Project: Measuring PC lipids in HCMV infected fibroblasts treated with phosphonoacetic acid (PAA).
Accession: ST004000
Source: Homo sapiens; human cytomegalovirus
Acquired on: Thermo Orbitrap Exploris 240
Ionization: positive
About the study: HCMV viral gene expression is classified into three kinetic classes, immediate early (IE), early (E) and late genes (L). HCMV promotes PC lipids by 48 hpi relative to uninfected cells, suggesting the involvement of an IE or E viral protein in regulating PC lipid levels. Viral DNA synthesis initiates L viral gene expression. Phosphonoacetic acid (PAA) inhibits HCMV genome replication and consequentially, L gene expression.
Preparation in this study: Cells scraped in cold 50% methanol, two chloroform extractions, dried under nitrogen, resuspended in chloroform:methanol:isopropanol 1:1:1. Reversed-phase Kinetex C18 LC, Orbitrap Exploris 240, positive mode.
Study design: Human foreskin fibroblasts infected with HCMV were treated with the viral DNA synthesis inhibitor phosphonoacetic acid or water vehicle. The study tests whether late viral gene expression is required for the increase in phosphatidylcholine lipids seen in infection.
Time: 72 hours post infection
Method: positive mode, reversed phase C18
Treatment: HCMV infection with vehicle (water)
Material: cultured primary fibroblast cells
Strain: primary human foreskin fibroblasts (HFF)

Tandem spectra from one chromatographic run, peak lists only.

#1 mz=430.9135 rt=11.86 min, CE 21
60.0809: 9.2
64.9775: 12.7
77.0742: 4.4
86.0974: 3.3
92.0627: 3.3
98.9840: 5.1
104.0221: 3.1
139.8695: 3.4
158.9641: 100.0
430.9165: 18.0

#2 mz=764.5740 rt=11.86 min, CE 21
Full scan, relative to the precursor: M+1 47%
102.1276: 100.0
764.5739: 36.1

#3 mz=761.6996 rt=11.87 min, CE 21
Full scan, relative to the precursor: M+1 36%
88.1121: 100.0
125.9582: 12.7
155.1387: 12.5
184.0733: 96.6
228.9323: 13.1
299.0622: 17.4
300.0629: 14.2
331.2637: 11.8
342.0951: 11.2

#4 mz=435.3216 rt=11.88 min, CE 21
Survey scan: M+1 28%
112.8402: 31.2
119.0399: 33.8
125.9847: 30.4
435.3268: 100.0

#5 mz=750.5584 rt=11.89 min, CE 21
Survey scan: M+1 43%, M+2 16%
88.1120: 100.0
750.5581: 62.3

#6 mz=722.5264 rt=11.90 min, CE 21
78.0020: 2.8
89.0424: 2.6
95.9228: 2.6
102.0220: 2.5
121.0894: 2.5
182.1958: 2.7
183.9568: 2.6
251.9873: 2.5
353.2448: 12.8
354.2494: 11.3
495.2669: 6.9
551.3287: 24.4
607.3907: 38.0
663.4540: 40.1
722.5244: 100.0

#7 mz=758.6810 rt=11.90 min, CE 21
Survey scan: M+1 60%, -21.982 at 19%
134.0005: 7.5
149.0449: 22.5
167.0556: 15.1
184.0737: 25.9
192.9782: 7.1
221.0848: 22.3
225.0431: 26.2
239.0951: 19.3
281.0513: 43.8
295.1037: 11.0
299.0618: 100.0
300.0618: 18.2
341.0176: 34.5
344.9778: 8.3
355.0701: 46.9
356.0699: 11.8
359.0287: 66.4
415.0362: 39.3
429.0900: 37.6
430.0885: 15.0
503.1063: 40.9
504.1058: 10.7
701.1703: 7.9
758.6783: 81.5

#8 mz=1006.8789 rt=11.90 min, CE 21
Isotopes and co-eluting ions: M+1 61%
117.0353: 10.9
241.9044: 10.5
385.1330: 13.5
387.0291: 10.8
446.4756: 10.5
467.4223: 11.4
481.9121: 11.2
1006.8862: 100.0

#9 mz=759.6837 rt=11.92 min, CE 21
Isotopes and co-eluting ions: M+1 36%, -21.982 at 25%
149.0449: 27.4
184.0737: 85.6
193.2068: 12.6
221.0847: 25.0
239.0957: 17.3
257.7576: 15.2
281.0507: 43.2
282.0505: 25.2
299.0615: 100.0
300.0620: 33.5
301.0588: 23.4
341.0197: 16.4
355.0710: 22.0
356.0698: 30.7
359.0281: 30.3
360.0301: 25.7
361.0257: 14.6
415.0366: 26.2
416.0372: 28.9
429.0879: 25.0
430.0888: 24.0
431.0850: 20.5
490.9865: 12.9
503.1017: 15.3
504.1078: 29.7
505.1042: 23.1
712.8362: 14.9
759.6835: 73.6

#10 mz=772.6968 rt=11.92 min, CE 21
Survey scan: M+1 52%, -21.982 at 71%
119.9591: 27.4
168.9120: 29.2
215.9370: 28.6
221.0849: 34.1
224.9054: 28.2
225.0435: 36.7
301.1703: 28.8
574.6376: 33.0
772.6915: 100.0

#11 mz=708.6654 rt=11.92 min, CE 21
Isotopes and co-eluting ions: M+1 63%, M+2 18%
102.1279: 30.1
141.8428: 27.7
346.8658: 27.7
708.6660: 100.0

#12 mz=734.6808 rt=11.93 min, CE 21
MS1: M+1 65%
102.1282: 20.3
140.8817: 14.6
154.9073: 14.0
184.0740: 41.4
355.2250: 14.8
484.6616: 16.2
655.1517: 19.8
734.6796: 100.0
